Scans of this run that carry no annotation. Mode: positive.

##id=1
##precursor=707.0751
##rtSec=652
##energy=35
m/z,int
71.038,98
88.064,310
177.044,903
230.047,95
283.050,926
336.053,1000

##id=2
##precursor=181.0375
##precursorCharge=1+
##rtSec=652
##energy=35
m/z,int
68.071,841
76.066,679
81.918,681
94.070,712
111.081,1000
121.101,805
136.002,727
148.914,816
156.973,741

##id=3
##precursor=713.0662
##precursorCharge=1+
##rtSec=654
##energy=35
m/z,int
88.064,549
177.044,902
179.041,1000
181.038,237
283.050,440
285.047,950
287.044,528
336.053,273
338.050,912
340.047,767

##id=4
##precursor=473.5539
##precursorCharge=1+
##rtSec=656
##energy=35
m/z,int
86.104,819
187.186,897
223.200,879
380.849,886
381.828,1000

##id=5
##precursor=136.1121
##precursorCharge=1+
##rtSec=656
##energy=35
m/z,int
121.089,23
136.112,1000

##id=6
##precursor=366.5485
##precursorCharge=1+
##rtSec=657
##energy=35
m/z,int
51.750,775
60.881,907
67.268,1000
79.588,870
93.908,866

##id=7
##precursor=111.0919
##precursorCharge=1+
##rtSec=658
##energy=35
m/z,int
70.066,155
111.092,1000

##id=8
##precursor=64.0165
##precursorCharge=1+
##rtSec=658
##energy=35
m/z,int
57.963,653
64.019,1000

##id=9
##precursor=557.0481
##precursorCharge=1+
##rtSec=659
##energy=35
m/z,int
55.072,835
97.058,909
159.141,824
378.171,1000
392.044,931
455.287,834

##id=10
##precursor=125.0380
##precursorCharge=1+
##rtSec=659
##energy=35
m/z,int
61.913,127
67.065,107
70.010,122
97.077,202
100.025,203
102.022,1000
120.014,150
120.033,757
125.038,163

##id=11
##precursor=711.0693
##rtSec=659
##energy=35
m/z,int
71.038,141
88.064,425
177.044,1000
179.040,601
283.050,496
285.047,759
287.044,182
336.053,371
338.050,738
340.047,294

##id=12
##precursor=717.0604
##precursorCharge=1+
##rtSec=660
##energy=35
m/z,int
88.064,385
177.044,469
179.041,1000
181.038,589
285.047,485
287.044,852
289.041,395
338.050,351
340.047,756
342.044,668

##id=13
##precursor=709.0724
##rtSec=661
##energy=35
m/z,int
71.038,169
88.064,388
177.044,1000
179.041,343
220.007,57
230.047,48
283.050,776
285.047,447
336.053,649
338.050,592

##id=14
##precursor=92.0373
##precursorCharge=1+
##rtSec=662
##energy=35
m/z,int
52.019,1000
59.959,81
65.027,196
73.027,76
73.052,74
73.054,102
82.021,70
92.037,97

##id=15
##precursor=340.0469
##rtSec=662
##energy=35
m/z,int
67.059,103
71.038,106
72.887,124
88.064,246
90.061,116
177.044,173
179.040,667
181.038,209
216.027,1000

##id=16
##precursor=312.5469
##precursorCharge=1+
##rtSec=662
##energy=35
m/z,int
72.942,325
73.041,299
73.106,333
91.055,1000
179.040,339
218.103,803
218.115,764
258.314,317
258.782,345
298.943,345

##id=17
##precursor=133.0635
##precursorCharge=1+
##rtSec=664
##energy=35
m/z,int
61.993,207
67.034,263
72.081,533
74.932,1000

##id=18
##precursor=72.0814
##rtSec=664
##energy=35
m/z,int
53.039,8
55.055,215
56.050,8
57.058,73
72.081,1000

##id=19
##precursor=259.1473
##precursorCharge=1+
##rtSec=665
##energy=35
m/z,int
72.994,624
94.114,662
100.962,583
127.141,1000
128.998,656
231.176,719
235.081,654

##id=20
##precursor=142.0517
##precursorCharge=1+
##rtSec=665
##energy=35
m/z,int
61.984,450
62.024,445
69.955,422
96.053,717
108.095,458
137.002,1000

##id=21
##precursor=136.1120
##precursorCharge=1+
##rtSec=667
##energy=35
m/z,int
121.089,19
136.112,1000

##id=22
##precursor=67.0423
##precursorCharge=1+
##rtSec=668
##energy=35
m/z,int
51.356,891
52.915,772
59.401,1000

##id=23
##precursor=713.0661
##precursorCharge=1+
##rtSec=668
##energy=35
m/z,int
88.064,405
177.044,1000
179.041,935
181.038,236
283.050,345
285.047,830
287.044,456
336.053,253
338.050,758
340.047,698

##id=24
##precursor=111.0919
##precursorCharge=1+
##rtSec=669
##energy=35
m/z,int
70.066,161
111.092,1000

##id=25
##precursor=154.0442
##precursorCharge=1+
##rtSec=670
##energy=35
m/z,int
58.066,149
59.074,175
63.049,22
89.047,19
109.065,28
113.124,21
131.973,19
154.044,1000

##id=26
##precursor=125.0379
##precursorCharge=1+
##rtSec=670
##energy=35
m/z,int
59.022,58
63.954,63
72.944,76
97.076,187
100.025,157
102.022,1000
120.033,692

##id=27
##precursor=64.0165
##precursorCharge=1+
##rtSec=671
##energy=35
m/z,int
51.840,895
56.986,917
64.019,1000

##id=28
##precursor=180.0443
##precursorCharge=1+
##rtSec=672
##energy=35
m/z,int
58.954,46
99.971,69
117.981,96
117.991,489
135.992,229
136.001,1000
139.123,56
141.007,130
159.008,57
159.017,213

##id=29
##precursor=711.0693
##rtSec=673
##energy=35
m/z,int
71.038,186
88.064,454
177.044,1000
179.041,623
283.050,543
285.047,839
287.044,215
336.053,442
338.050,820
340.047,326

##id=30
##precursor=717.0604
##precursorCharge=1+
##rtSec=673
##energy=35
m/z,int
88.064,369
177.044,334
179.041,1000
181.038,581
285.047,483
287.044,666
289.041,323
338.050,273
340.047,638
342.044,521

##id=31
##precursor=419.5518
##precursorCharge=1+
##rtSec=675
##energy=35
m/z,int
62.037,728
69.951,793
70.019,876
71.086,743
149.931,778
251.046,803
398.824,935
415.793,1000

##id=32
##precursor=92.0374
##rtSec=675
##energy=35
m/z,int
52.019,1000
62.010,72
65.027,277
66.022,109
87.889,81
92.037,79

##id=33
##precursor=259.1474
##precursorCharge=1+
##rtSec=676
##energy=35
m/z,int
73.090,692
91.881,750
141.084,734
217.158,1000

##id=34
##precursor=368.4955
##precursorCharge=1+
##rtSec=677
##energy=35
m/z,int
67.031,907
72.942,942
76.023,916
84.902,930
145.882,992
304.747,997
308.020,881
316.335,1000
335.377,917

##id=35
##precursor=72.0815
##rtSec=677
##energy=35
m/z,int
53.039,8
55.055,224
56.050,7
57.058,80
72.082,1000

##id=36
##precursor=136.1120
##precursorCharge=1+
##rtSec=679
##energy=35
m/z,int
121.089,17
136.112,1000

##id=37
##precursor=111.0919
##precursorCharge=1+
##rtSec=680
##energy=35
m/z,int
70.066,165
111.092,1000

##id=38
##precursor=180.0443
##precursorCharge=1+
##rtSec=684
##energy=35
m/z,int
56.966,1000
97.992,241
116.002,664
118.035,67
118.058,68
134.012,701
139.018,86
152.023,209
157.029,112
157.046,70

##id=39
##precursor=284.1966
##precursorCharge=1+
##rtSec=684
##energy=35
m/z,int
66.882,257
80.948,469
128.954,637
144.927,408
172.959,282
226.816,263
239.139,1000

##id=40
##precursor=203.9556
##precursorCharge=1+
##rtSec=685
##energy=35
m/z,int
62.983,92
100.040,193
129.957,113
136.950,1000
144.065,606
144.927,105
162.929,673
177.994,514
180.919,164
180.940,527

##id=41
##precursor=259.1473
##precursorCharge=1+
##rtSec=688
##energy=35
m/z,int
91.894,142
104.107,377
105.111,657
128.954,217
144.928,223
212.976,1000
217.159,245
219.822,516
235.992,912
254.945,224

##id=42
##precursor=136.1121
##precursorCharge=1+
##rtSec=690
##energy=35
m/z,int
121.089,15
136.112,1000

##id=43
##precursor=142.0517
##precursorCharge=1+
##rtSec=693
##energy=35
m/z,int
65.927,555
73.034,567
73.954,516
96.053,1000
98.097,605
113.108,654
122.140,580
136.996,681
137.002,546

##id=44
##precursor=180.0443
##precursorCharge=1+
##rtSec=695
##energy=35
m/z,int
56.966,1000
97.992,217
116.002,599
134.013,671
139.018,51
152.023,127
153.009,34
157.029,107
162.092,32
174.992,59

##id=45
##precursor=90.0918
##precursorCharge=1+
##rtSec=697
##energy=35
m/z,int
55.055,464
72.081,180
73.065,1000
90.092,351

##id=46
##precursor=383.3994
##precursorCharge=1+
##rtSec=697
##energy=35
m/z,int
61.990,419
68.891,454
70.019,446
128.953,546
179.794,569
193.134,1000
211.148,537
226.840,549
281.243,524

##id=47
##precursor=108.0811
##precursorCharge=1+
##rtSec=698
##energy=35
m/z,int
58.066,13
61.042,14
61.977,14
72.981,13
73.003,14
108.081,1000

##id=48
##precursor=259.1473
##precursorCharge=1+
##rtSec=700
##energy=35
m/z,int
61.939,126
81.049,155
141.967,127
189.969,162
212.976,950
212.986,171
216.943,988
217.158,347
235.992,1000
254.945,167

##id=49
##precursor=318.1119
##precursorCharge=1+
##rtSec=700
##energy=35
m/z,int
248.044,470
270.065,271
272.044,271
288.074,265
290.091,753
294.925,561
295.096,809
312.936,222
313.106,1000
318.113,202

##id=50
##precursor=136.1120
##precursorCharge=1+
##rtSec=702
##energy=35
m/z,int
121.089,20
136.112,1000

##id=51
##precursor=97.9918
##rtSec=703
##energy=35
m/z,int
56.966,1000

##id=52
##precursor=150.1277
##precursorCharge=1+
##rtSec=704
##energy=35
m/z,int
135.104,25
150.128,1000

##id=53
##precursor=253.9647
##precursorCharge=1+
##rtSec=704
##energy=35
m/z,int
52.906,50
114.934,61
128.954,301
194.206,64
212.938,811
226.834,61
230.917,53
230.949,1000
248.940,255
253.965,209

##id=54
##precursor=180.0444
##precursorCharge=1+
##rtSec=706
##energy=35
m/z,int
99.971,243
117.981,378
117.991,326
135.992,1000
136.001,726
154.003,192
154.010,401
159.008,178
159.017,217
177.026,194

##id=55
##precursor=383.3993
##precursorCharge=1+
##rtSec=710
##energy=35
m/z,int
57.980,149
95.890,150
128.953,158
193.134,230
216.016,422
216.030,1000
221.881,160
271.985,206
301.975,197
309.761,187

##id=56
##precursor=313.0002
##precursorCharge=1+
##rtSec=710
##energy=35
m/z,int
71.997,128
91.055,1000
128.954,500
149.023,243
175.019,130
243.148,122
286.907,206
286.923,184
301.999,143
304.917,450

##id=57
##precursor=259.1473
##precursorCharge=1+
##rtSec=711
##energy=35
m/z,int
66.086,207
73.107,264
84.045,232
161.132,224
166.798,216
208.033,215
212.977,1000
217.159,306
235.954,422
235.992,920

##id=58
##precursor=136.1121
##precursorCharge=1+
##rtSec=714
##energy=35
m/z,int
121.089,21
136.112,1000

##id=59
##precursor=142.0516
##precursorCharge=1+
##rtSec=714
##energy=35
m/z,int
63.951,372
72.948,387
72.982,382
73.096,475
96.053,1000
113.108,834
118.146,376
118.967,651
121.879,406
137.002,615

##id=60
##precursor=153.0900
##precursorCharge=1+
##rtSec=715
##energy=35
m/z,int
56.966,647
59.074,1000
60.077,727
75.875,558
88.900,574
93.070,694
100.060,651

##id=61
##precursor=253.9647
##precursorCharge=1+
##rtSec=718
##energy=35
m/z,int
57.071,75
128.954,299
144.170,75
153.949,80
212.938,971
224.966,75
230.949,1000
248.941,116
253.965,215

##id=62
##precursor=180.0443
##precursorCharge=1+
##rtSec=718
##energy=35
m/z,int
56.966,1000
85.029,47
97.992,271
116.002,635
134.013,651
139.018,90
152.023,163
156.981,53
157.029,111
174.992,61

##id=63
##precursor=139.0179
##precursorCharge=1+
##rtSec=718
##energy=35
m/z,int
56.966,1000
70.085,58
73.098,62
97.992,111
116.002,64
122.888,54
134.012,63

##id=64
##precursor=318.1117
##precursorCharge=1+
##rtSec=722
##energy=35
m/z,int
128.954,200
248.044,626
254.033,264
270.066,194
272.044,204
290.091,739
292.924,186
294.925,279
295.096,773
313.107,1000

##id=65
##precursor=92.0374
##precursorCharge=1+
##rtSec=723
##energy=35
m/z,int
52.019,1000
53.920,70
65.001,79
65.027,194
66.022,109
92.037,140

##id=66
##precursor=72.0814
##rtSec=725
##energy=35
m/z,int
53.039,8
55.055,257
56.050,10
57.058,91
72.081,1000

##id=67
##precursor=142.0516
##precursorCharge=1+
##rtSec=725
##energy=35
m/z,int
69.890,354
73.056,431
86.097,461
90.064,352
96.053,524
98.097,386
113.108,1000
136.997,473

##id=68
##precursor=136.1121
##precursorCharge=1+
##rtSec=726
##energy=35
m/z,int
121.089,17
136.112,1000

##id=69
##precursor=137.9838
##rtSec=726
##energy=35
m/z,int
62.067,297
86.031,350
87.867,257
96.958,1000
114.968,388
133.022,303

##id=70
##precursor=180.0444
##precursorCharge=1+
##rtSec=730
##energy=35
m/z,int
56.966,1000
97.992,240
100.025,86
116.002,714
134.013,782
139.018,94
152.023,203
157.029,158
157.046,129
174.992,100

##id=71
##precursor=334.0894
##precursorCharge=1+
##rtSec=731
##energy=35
m/z,int
81.071,49
128.954,109
216.984,57
286.043,83
288.058,1000
306.068,764
310.902,289
311.042,59
311.074,160
329.084,171

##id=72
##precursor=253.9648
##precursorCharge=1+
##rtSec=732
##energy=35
m/z,int
128.954,270
172.209,60
178.971,57
207.998,324
212.938,791
226.009,78
230.949,1000
235.004,60
248.941,100
253.965,223

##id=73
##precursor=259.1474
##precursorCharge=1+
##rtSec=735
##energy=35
m/z,int
54.065,308
73.017,296
73.066,323
90.991,295
128.954,711
148.015,300
158.938,269
212.976,1000
235.992,893

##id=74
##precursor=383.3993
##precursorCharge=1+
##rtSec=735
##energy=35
m/z,int
55.073,383
128.954,826
136.050,435
193.134,1000
194.810,413
284.931,425
342.936,355
375.883,423

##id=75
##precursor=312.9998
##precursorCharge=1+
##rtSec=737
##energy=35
m/z,int
64.999,113
91.055,1000
96.991,127
115.966,112
128.954,721
149.024,338
202.921,152
220.183,121
286.906,247
304.917,151

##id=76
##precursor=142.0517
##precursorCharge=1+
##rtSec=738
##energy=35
m/z,int
55.055,481
69.975,552
96.053,742
96.067,478
106.049,505
113.108,1000
117.895,487
117.988,679
118.968,721
133.053,489

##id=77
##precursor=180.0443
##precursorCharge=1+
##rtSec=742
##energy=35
m/z,int
56.966,1000
90.041,188
97.992,268
100.025,455
116.002,638
118.035,347
134.013,710
152.023,178
157.046,437
175.056,341

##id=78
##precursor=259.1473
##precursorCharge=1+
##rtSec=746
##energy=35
m/z,int
73.082,240
97.896,204
111.853,221
128.954,580
168.036,238
212.977,721
217.159,462
218.800,1000
235.992,629
245.946,200

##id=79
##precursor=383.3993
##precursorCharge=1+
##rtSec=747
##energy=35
m/z,int
73.078,331
96.077,331
111.890,327
124.047,321
128.954,644
193.133,451
216.886,1000
216.899,952
239.994,316
379.823,428

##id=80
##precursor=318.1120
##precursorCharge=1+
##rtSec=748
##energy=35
m/z,int
128.954,348
248.044,492
254.034,235
260.913,289
288.076,214
288.907,228
290.090,782
292.923,175
295.096,799
313.107,1000

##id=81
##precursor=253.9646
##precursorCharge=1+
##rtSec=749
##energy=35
m/z,int
109.124,94
128.954,353
178.971,83
189.988,156
207.998,921
212.938,939
226.009,167
230.949,1000
231.013,144
253.965,142

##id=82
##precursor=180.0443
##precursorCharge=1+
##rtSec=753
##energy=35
m/z,int
56.966,1000
97.992,271
100.025,210
116.002,680
118.035,153
134.013,770
152.023,186
157.029,114
157.046,246
175.056,147

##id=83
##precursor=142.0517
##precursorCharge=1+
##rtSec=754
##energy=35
m/z,int
70.028,338
73.040,326
73.087,365
96.053,746
98.030,354
98.097,454
113.108,1000
118.968,686
136.997,362
137.002,450

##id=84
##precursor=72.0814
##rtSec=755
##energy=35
m/z,int
55.055,267
56.050,8
57.058,95
72.082,1000

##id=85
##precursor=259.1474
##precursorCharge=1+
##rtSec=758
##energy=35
m/z,int
53.050,319
144.928,534
212.977,853
217.160,458
228.978,356
231.176,306
233.844,318
235.993,1000
240.847,329
248.824,353

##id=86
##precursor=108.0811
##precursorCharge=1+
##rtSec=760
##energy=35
m/z,int
60.831,18
67.310,18
70.134,15
73.110,16
73.115,17
73.138,15
73.207,15
74.210,15
98.434,14
108.081,1000

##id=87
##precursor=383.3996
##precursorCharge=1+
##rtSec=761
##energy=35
m/z,int
102.078,288
114.103,261
128.954,500
172.134,213
193.134,495
204.235,277
217.278,1000
270.205,224
313.884,214
333.276,216

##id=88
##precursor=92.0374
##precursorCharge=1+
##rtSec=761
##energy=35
m/z,int
52.019,1000
65.027,278
66.022,129
69.907,77
73.046,73

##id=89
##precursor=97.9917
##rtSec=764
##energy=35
m/z,int
56.966,1000

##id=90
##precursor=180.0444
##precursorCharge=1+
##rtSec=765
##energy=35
m/z,int
56.966,1000
97.992,318
116.002,755
134.013,801
138.055,47
139.018,92
152.023,209
156.981,50
157.029,123
174.985,46

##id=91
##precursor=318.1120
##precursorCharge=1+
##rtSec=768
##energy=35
m/z,int
248.044,326
254.033,180
270.065,120
272.043,106
290.090,688
292.923,182
294.925,142
295.096,552
313.107,1000
318.112,166

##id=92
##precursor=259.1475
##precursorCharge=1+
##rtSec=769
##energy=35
m/z,int
61.918,250
69.921,244
160.901,249
212.915,258
212.976,1000
213.163,343
217.159,406
231.175,358
235.992,824
247.955,231

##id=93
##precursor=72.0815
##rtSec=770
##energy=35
m/z,int
53.039,8
55.055,262
56.050,11
57.058,96
72.081,1000

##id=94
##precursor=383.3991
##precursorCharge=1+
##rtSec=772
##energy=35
m/z,int
62.067,337
72.996,388
73.039,394
73.064,374
102.014,412
128.953,1000
193.134,583
313.176,467
326.094,346

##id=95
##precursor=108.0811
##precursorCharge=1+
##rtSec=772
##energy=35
m/z,int
55.318,18
56.878,15
73.128,17
73.145,16
73.167,19
79.547,15
79.794,17
79.929,16
100.717,15
108.081,1000

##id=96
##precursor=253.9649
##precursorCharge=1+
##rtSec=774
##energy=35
m/z,int
80.072,54
128.954,268
208.013,202
212.938,966
226.860,67
230.949,1000
248.960,90
253.965,170

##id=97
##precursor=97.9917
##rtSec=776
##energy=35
m/z,int
56.966,1000

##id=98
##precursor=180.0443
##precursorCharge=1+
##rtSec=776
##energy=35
m/z,int
56.966,1000
97.992,330
116.002,721
134.013,888
139.018,62
152.023,188
156.980,47
157.028,146
174.984,64
174.991,88

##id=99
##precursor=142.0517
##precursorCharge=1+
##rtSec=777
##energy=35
m/z,int
62.093,303
73.107,352
81.025,362
83.062,313
95.104,329
96.053,731
113.108,1000
138.144,325
138.165,319

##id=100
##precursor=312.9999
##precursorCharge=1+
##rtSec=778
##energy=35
m/z,int
91.055,1000
128.954,457
149.024,360
193.134,193
202.922,113
222.912,138
286.906,411
286.924,173
304.918,439
307.087,110

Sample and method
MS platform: Q Exactive
Study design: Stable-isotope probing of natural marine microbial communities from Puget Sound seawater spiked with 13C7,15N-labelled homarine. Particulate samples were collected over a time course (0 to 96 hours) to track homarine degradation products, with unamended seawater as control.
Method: HILIC positive mode DDA
Run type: blank
Study: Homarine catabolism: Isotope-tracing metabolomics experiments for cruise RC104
